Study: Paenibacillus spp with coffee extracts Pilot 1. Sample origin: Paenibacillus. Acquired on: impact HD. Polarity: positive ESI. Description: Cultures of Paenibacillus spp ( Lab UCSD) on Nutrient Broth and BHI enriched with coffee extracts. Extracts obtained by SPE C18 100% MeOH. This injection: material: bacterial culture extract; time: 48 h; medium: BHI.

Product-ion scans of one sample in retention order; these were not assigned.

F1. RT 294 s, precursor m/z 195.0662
strong (>30%): 138.0380
medium (5-30%): 83.0241 109.0073 110.0395 123.0123 151.0948 195.0658
weak (<5%): 69.0058 70.0265 98.0254 108.0353 121.0446 122.0541 135.0638 136.0716 139.0426 150.0890 154.0481

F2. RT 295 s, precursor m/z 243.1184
strong (>30%): 98.9422 116.9544
medium (5-30%): 70.0263 99.9438 110.0383 120.0508 124.0575 134.9669 150.0870 152.9824 154.0485 199.1002 241.1504
weak (<5%): 84.0452 98.0254 172.0870

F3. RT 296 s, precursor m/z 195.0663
strong (>30%): 138.0381
medium (5-30%): 83.0236 110.0397 123.0124 151.0963 154.0470 195.0663
weak (<5%): 70.0260 98.0271 108.0368 109.0082 121.0469 122.0520 124.0826 135.0629 139.0417 169.1106

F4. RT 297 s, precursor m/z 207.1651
strong (>30%): 121.0456 122.0534 149.0807 164.1063 165.1144 207.1651
medium (5-30%): 94.0300 109.0438 118.0360 123.0596 125.0776 148.0836 150.0897 166.1171 192.1417
weak (<5%): 83.0245 132.0504 146.0322

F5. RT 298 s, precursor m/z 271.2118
strong (>30%): 81.0329 95.0514 109.0695
medium (5-30%): 67.0138 69.0318 84.0433 93.0357 96.0558 97.0665 105.0366 107.0529 111.0851 120.0501 123.0846 133.0725 135.0878 147.0896 207.1894

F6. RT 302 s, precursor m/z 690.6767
strong (>30%): 331.1502 428.2070
medium (5-30%): 70.0262 120.0511 195.0912 212.1210 217.0617 226.0998 269.0923 278.1358 296.1465 323.1587 380.1626 395.2188 397.1604 429.2089 623.8111 673.3360

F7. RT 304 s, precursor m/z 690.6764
strong (>30%): 331.1498 428.2064
medium (5-30%): 120.0502 195.0917 212.1208 226.0999 229.1355 269.0909 278.1339 323.1595 395.2188 397.1549 429.2094 485.2335 526.2663 632.8158 673.3394 682.3500

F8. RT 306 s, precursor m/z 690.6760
strong (>30%): 323.1599 331.1505 428.2068
medium (5-30%): 120.0501 195.0916 226.0998 269.0945 278.1346 296.1444 363.1673 380.1596 395.2206 397.1563 429.2089 485.2368 526.2662 673.3392 682.3493

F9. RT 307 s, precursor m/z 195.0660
strong (>30%): 138.0381
medium (5-30%): 83.0241 109.0065 110.0395 123.0125 195.0658
weak (<5%): 69.0053 70.0266 98.0266 139.0414 151.0965 154.0483

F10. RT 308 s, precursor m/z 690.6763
strong (>30%): 331.1513 428.2073
medium (5-30%): 120.0503 212.1200 217.0606 226.1013 269.0912 278.1348 296.1492 323.1605 363.1684 380.1640 395.2242 397.1562 429.2131 485.2363 526.2687 673.3466

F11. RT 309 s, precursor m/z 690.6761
strong (>30%): 331.1495 428.2070
medium (5-30%): 120.0496 195.0927 216.0771 226.1003 229.1357 235.1013 269.0920 278.1359 296.1469 323.1589 380.1624 395.2198 397.1555 429.2100 485.2339 673.3424

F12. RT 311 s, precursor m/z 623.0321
strong (>30%): 477.9847 540.0035 558.0152 623.0317
medium (5-30%): 125.9620 287.9334 289.9294 329.9452 331.9436 351.9502 373.9567 393.9627 413.9686 415.9653 455.9827 457.9774 475.9902 541.0056

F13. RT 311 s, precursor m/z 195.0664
strong (>30%): 138.0381
medium (5-30%): 83.0242 110.0393 123.0131 195.0656
weak (<5%): 70.0256 98.0263 108.0357 109.0075 111.0245 124.0822 132.9310 139.0432 154.0467

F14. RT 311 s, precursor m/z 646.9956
strong (>30%): 120.0499 331.1494 428.2064
medium (5-30%): 212.1207 226.0999 244.1125 266.1109 323.1570 363.1696 367.2271 405.7132 419.7146 429.2075 567.7947 573.3152 607.8232 616.8299 645.3401

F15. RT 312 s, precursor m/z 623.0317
strong (>30%): 477.9855 540.0040 558.0148 623.0321
medium (5-30%): 125.9619 269.9215 289.9301 290.9125 331.9427 351.9493 373.9553 393.9636 413.9697 415.9650 455.9828 457.9790 475.9884 541.0055

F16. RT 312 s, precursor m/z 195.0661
strong (>30%): 138.0381 195.0661
medium (5-30%): 83.0239 110.0397 123.0128
weak (<5%): 70.0248 98.0264 109.0080 111.0422 124.0805 139.0387 154.0475

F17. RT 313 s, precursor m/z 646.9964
strong (>30%): 331.1488 428.2063
medium (5-30%): 120.0495 195.0919 226.1002 235.1009 244.1121 266.1104 296.1471 323.1574 363.1715 405.7157 419.7135 429.2135 500.2339 558.2888 616.8275 617.3323

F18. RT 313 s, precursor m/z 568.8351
strong (>30%): 226.1006 230.0953
medium (5-30%): 70.0270 129.0740 133.0327 155.0559 197.1072 213.0668 215.1223 231.0811 231.0995 243.1232 339.1946 451.2294 468.2367 469.2431 566.3590 567.3091

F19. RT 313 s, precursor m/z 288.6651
strong (>30%): 110.0395 178.1108 223.1363 251.1339
medium (5-30%): 70.0266 86.0607 111.0422 116.0403 138.0377 179.1132 206.1064 224.1414
weak (<5%): 83.0252 95.0264 155.0625 181.0871 234.1042 252.1360

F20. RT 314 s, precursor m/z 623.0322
strong (>30%): 477.9854 540.0035 558.0145 623.0316
medium (5-30%): 289.9297 290.9129 329.9474 331.9421 351.9494 353.9450 393.9628 395.9579 413.9694 415.9659 455.9819 457.9771 475.9895 541.0056

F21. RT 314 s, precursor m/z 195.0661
strong (>30%): 138.0383
medium (5-30%): 110.0394 123.0131 195.0655
weak (<5%): 69.0061 70.0260 83.0244 98.0264 109.0077 124.0809 139.0412 154.0470

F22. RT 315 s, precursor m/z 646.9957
strong (>30%): 226.1008 244.1143 266.1077 331.1499 363.1660 419.7128 428.2078
medium (5-30%): 120.0507 195.0918 212.1187 229.1359 296.1465 323.1588 395.2206 429.2064 558.7936 616.8250 617.3315

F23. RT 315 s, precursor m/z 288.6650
strong (>30%): 110.0393 178.1103 223.1359
medium (5-30%): 70.0267 86.0617 111.0422 116.0391 138.0382 206.1069 224.1402 251.1339
weak (<5%): 93.0095 95.0274 129.0733 166.0359 179.1163 234.1027 286.2956

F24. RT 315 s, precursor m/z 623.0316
strong (>30%): 477.9849 540.0039 558.0150 623.0322
medium (5-30%): 269.9208 287.9337 289.9298 331.9431 351.9496 353.9472 373.9560 393.9627 413.9697 415.9651 455.9828 457.9769 475.9892 541.0056

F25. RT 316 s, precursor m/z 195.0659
strong (>30%): 138.0382
medium (5-30%): 110.0391 123.0125 139.0415 154.0455 195.0659
weak (<5%): 70.0256 72.0413 83.0245 98.0268 108.0349 109.0068 141.1131

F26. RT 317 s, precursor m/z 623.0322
strong (>30%): 477.9854 540.0037 558.0136 623.0319
medium (5-30%): 269.9217 289.9297 329.9483 331.9432 351.9496 353.9454 393.9628 395.9581 413.9704 415.9646 455.9815 457.9772 475.9891 541.0072

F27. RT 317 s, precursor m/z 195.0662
strong (>30%): 138.0382
medium (5-30%): 83.0242 110.0392 123.0125 195.0661
weak (<5%): 70.0284 98.0268 109.0074 132.9275 139.0403 154.0468

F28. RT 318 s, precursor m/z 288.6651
strong (>30%): 110.0394 116.0399 178.1107 223.1366
medium (5-30%): 70.0261 86.0609 138.0383 224.1396 251.1335
weak (<5%): 83.0242 95.0242 111.0401 130.9746 179.1147 183.1268 206.1066

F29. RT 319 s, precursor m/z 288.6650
strong (>30%): 110.0395 178.1107 223.1362
medium (5-30%): 70.0265 86.0601 111.0434 116.0398 138.0386 179.1134 224.1419 251.1329
weak (<5%): 93.0097 95.0260 181.0842 183.1255 206.1051 234.1058 252.1368

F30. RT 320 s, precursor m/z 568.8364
strong (>30%): 230.0955 468.2396
medium (5-30%): 70.0247 84.0087 86.0620 110.0378 129.0727 133.0306 198.1071 213.0661 214.9435 223.1382 226.0987 229.1334 231.0798 339.1904 469.2348 566.3611

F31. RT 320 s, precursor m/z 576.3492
strong (>30%): 110.0397 178.1107 183.1263 211.1240 223.1366 251.1333
medium (5-30%): 70.0265 116.0395 138.0385 184.1287 212.1270 224.1398 229.1362 252.1364 326.1946 327.1975 461.2782 576.3478

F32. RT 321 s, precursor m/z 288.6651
strong (>30%): 110.0392 116.0400 178.1108 223.1361
medium (5-30%): 70.0259 111.0431 183.1251 224.1382 251.1336
weak (<5%): 83.0236 86.0603 93.0097 129.0726 138.0366 179.1137 181.0839 206.1068 228.2150

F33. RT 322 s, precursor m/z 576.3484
strong (>30%): 110.0391 178.1106 183.1267 211.1247 223.1360 251.1332
medium (5-30%): 70.0262 116.0394 138.0381 184.1299 206.1075 212.1269 224.1383 229.1342 252.1351 326.1959 461.2840 576.3524

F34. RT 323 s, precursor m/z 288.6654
strong (>30%): 110.0398 116.0389 178.1101 223.1367
medium (5-30%): 70.0261 86.0604 138.0388 179.1128 206.1098 224.1379 251.1339
weak (<5%): 83.0237 93.0108 95.0256 111.0417 117.0444 166.0356 252.1374

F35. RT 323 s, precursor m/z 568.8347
strong (>30%): 226.1004 230.0947 468.2408
medium (5-30%): 70.0278 120.0510 129.0715 195.0701 213.0687 227.0993 231.0811 232.0846 243.1222 244.1134 339.1871 469.2385 567.2802 567.3278
weak (<5%): 133.0310

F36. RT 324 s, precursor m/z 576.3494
strong (>30%): 110.0394 183.1268 211.1237 223.1365 251.1337 326.1950
medium (5-30%): 70.0260 86.0606 116.0395 138.0379 178.1115 184.1313 212.1266 224.1398 229.1366 252.1343 461.2839 576.3501

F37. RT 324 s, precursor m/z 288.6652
strong (>30%): 110.0398 178.1106 223.1360
medium (5-30%): 70.0265 111.0415 116.0401 138.0377 224.1397 251.1333
weak (<5%): 86.0609 93.0096 155.0679 179.1136 181.0838 206.1085 234.1031 252.1387

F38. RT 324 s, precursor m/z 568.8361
strong (>30%): 230.0959 468.2385
medium (5-30%): 110.0403 120.0504 129.0720 133.0304 183.1279 195.0646 197.1064 213.0678 215.1209 226.1006 228.9642 231.0800 302.1510 339.1941 340.1789 469.2432

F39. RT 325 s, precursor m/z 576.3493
strong (>30%): 110.0392 178.1118 183.1271 211.1234 223.1364 251.1337
medium (5-30%): 70.0261 111.0420 116.0397 138.0394 179.1124 184.1310 212.1277 224.1392 229.1357 252.1377 326.1961 461.2792

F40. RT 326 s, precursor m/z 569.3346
strong (>30%): 230.0950
medium (5-30%): 64.9384 86.0613 120.0487 129.0725 155.0527 187.0874 197.1070 198.1063 213.0645 226.1006 228.1516 231.0781 243.1186 339.1927 468.2437 469.2484 567.3063

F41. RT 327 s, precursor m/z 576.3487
strong (>30%): 110.0397 183.1267 211.1245 223.1359 251.1338 326.1951
medium (5-30%): 70.0271 116.0399 138.0383 178.1108 184.1305 206.1086 212.1279 224.1415 229.1367 252.1373 327.1957 461.2851

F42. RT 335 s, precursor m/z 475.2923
strong (>30%): 251.0290 307.0966 363.1609
medium (5-30%): 70.0259 104.9582 129.0737 172.9535 184.8670 186.9725 229.1362 252.0343 308.1016 325.1086 364.1724
weak (<5%): 90.9423 91.0183 217.1129 419.2321

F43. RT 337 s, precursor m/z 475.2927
strong (>30%): 251.0299 307.0966 363.1630
medium (5-30%): 70.0274 172.9538 229.1386 252.0342 269.0459 308.1005 364.1671
weak (<5%): 84.0072 104.9596 186.9743 323.1451 325.1053 473.3490

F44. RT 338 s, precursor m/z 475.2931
strong (>30%): 251.0303 307.0970 363.1635
medium (5-30%): 252.0344 308.0994 364.1671
weak (<5%): 104.9565 147.0904 229.1366

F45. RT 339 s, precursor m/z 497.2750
strong (>30%): 441.2094 497.2746
medium (5-30%): 104.9596 120.0487 129.0723 184.8693 186.9716 195.0629 352.3131 442.2132

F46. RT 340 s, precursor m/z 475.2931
strong (>30%): 251.0300 307.0973 363.1625
medium (5-30%): 252.0354 308.1017 364.1656
weak (<5%): 253.0386 419.2240

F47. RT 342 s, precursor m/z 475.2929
strong (>30%): 251.0306 307.0968 363.1626
medium (5-30%): 252.0334 308.1023 364.1653
weak (<5%): 91.0186 104.9586 110.0422 172.9548 183.1256 186.9726 229.1381 325.1093 365.1674 382.1822

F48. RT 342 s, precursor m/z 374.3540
strong (>30%): 326.3302 374.3539
medium (5-30%): 88.0402 118.0559 120.0517 122.0527 167.0588 283.2478 312.3091 327.3344 356.3411
weak (<5%): 147.0853

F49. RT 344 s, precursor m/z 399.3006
strong (>30%): 399.3004
medium (5-30%): 70.0271 84.0457 115.9329 309.2654

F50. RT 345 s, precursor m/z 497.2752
strong (>30%): 497.2743
medium (5-30%): 184.8679 214.9484 386.1528 441.2077 442.2076

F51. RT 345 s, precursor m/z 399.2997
strong (>30%): 399.3007
medium (5-30%): 110.0397 309.2665
weak (<5%): 70.0245 209.1223 271.9192

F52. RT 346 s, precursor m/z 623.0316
strong (>30%): 477.9846 540.0031 558.0148 623.0311
medium (5-30%): 125.9617 289.9301 290.9148 331.9434 351.9497 353.9461 393.9618 395.9583 413.9690 415.9659 455.9822 457.9766 475.9903 541.0066

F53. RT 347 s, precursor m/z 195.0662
strong (>30%): 110.0395 138.0382 195.0662
medium (5-30%): 70.0254 83.0242 123.0124 139.0406 154.0468
weak (<5%): 69.0060 98.0268 100.0421 111.0237 151.0723 151.0979 169.1106 179.1054

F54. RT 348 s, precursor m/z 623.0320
strong (>30%): 477.9852 540.0042 558.0149 623.0326
medium (5-30%): 269.9223 287.9334 289.9305 329.9467 331.9432 351.9496 353.9463 393.9620 413.9704 415.9660 455.9821 457.9787 475.9896 541.0061

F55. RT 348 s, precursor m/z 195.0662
strong (>30%): 138.0382
medium (5-30%): 83.0246 109.0074 110.0389 123.0125 139.0408 154.0462 195.0664
weak (<5%): 70.0263 72.0420 94.0322 98.0255 107.0255 124.0826 150.0854 151.0749

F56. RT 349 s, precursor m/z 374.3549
strong (>30%): 283.2498 326.3299 374.3560
medium (5-30%): 86.0608 88.0407 122.0520 130.0571 167.0551 185.0664 284.2508 327.3337 330.3291 372.3363
weak (<5%): 104.9603 285.2521 331.2136

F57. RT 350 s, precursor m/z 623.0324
strong (>30%): 477.9847 540.0032 558.0150 623.0317
medium (5-30%): 287.9318 289.9290 290.9130 331.9435 351.9518 373.9559 393.9625 413.9697 415.9679 455.9819 457.9792 475.9905 541.0051
weak (<5%): 291.9255

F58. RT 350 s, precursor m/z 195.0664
strong (>30%): 138.0380
medium (5-30%): 83.0233 110.0392 123.0139 154.0457 195.0664
weak (<5%): 69.0074 70.0260 98.0256 109.0064 124.0825 139.0431

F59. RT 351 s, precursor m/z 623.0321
strong (>30%): 477.9855 540.0035 558.0151 623.0323
medium (5-30%): 125.9627 269.9216 289.9298 290.9138 331.9421 351.9508 353.9459 393.9624 413.9697 415.9657 455.9822 457.9767 475.9885 541.0072

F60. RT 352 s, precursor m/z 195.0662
strong (>30%): 138.0383
medium (5-30%): 83.0240 109.0075 110.0393 123.0118 195.0653
weak (<5%): 98.0267 111.0235 124.0826 136.0230 137.0406 139.0399 153.0429 154.0479 169.1098
